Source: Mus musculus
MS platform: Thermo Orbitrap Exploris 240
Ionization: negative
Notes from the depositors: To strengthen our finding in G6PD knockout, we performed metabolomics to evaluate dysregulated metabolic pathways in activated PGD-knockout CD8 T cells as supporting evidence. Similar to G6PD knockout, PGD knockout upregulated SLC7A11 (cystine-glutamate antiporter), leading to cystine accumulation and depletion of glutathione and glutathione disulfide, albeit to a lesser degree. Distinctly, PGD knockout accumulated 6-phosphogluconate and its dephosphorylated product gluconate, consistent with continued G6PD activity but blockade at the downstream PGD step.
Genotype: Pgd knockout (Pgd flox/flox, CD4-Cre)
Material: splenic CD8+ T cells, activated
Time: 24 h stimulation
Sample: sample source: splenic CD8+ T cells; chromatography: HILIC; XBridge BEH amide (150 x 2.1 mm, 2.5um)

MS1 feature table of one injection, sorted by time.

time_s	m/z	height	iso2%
69	119.017	7.3e5	-
77	149.945	3.2e5	-
80	103.957	2.8e5	-
86	116.934	5.7e5	-
86	103.957	2.7e5	-
86	154.948	2.6e5	-
89	85.030	2.3e5	-
107	258.122	1.7e5	-
107	286.135	1.4e5	-
107	279.127	8.4e4	-
108	119.017	7.5e5	-
108	547.262	5.6e5	6
108	238.878	5.2e5	-
108	112.986	3.8e5	-
108	212.835	3.7e5	-
108	569.244	2.7e5	-
108	605.316	1.3e5	-
108	281.133	9.6e4	-
108	169.834	9.6e4	-
108	236.109	8.4e4	-
108	288.141	7.9e4	-
108	360.108	7.3e4	-
108	274.631	7.2e4	-
108	545.246	3.7e4	-
109	266.120	5.5e5	-
109	489.277	5.1e5	4
109	149.945	3.5e5	-
109	274.627	2.9e5	-
109	258.104	1.4e5	-
109	433.140	1.0e5	-
109	222.093	9.7e4	-
109	519.230	5.5e4	-
109	267.117	4.1e4	-
111	103.957	3.5e5	-
111	260.110	1.1e5	-
111	221.085	8.3e4	-
111	340.966	5.7e4	-
112	132.930	3.2e5	-
112	230.091	4.9e4	-
112	207.070	4.5e4	-
113	130.931	7.7e5	-
113	473.283	7.3e5	4
113	293.180	5.5e5	3
113	112.986	4.3e5	-
113	465.304	4.1e5	45
113	534.303	3.6e5	-
113	274.130	2.8e5	-
113	215.038	2.0e5	-
113	280.117	1.1e5	-
113	569.265	1.0e5	-
113	421.226	9.3e4	-
113	659.249	8.9e4	-
113	506.271	7.7e4	-
113	344.978	7.7e4	-
113	216.075	7.4e4	-
113	199.007	7.3e4	-
113	229.083	6.1e4	-
113	279.164	5.4e4	-
113	245.096	4.9e4	-
113	321.211	3.7e4	-
113	311.155	3.3e4	-
114	201.023	5.2e5	4
114	465.289	4.0e5	-
114	294.983	2.7e5	-
114	456.274	2.6e5	-
114	309.175	1.7e5	18
114	98.949	1.4e5	-
114	312.973	1.4e5	-
114	202.079	1.3e5	-
114	283.075	9.7e4	-
114	262.976	9.2e4	-
114	268.983	8.5e4	-
114	217.018	6.1e4	-
114	83.025	6.0e4	-
114	362.968	6.0e4	-
114	334.978	5.7e4	-
114	493.320	5.4e4	-
114	121.322	5.3e4	-
114	337.206	5.2e4	-
114	500.300	5.0e4	-
114	495.336	4.8e4	-
114	498.285	4.5e4	-
114	585.209	4.4e4	-
114	470.259	4.3e4	-
114	326.772	4.3e4	-
114	349.110	3.8e4	-
114	100.946	3.4e4	-
115	557.201	6.6e5	5
115	281.125	3.1e5	-
115	353.048	2.9e5	-
115	278.097	2.4e5	-
115	250.145	1.8e5	-
115	200.986	1.1e5	-
115	248.990	9.7e4	-
115	290.083	9.6e4	-
115	227.691	9.4e4	-
115	353.199	9.3e4	-
115	307.146	9.2e4	-
115	218.986	7.6e4	-
115	585.196	7.2e4	-
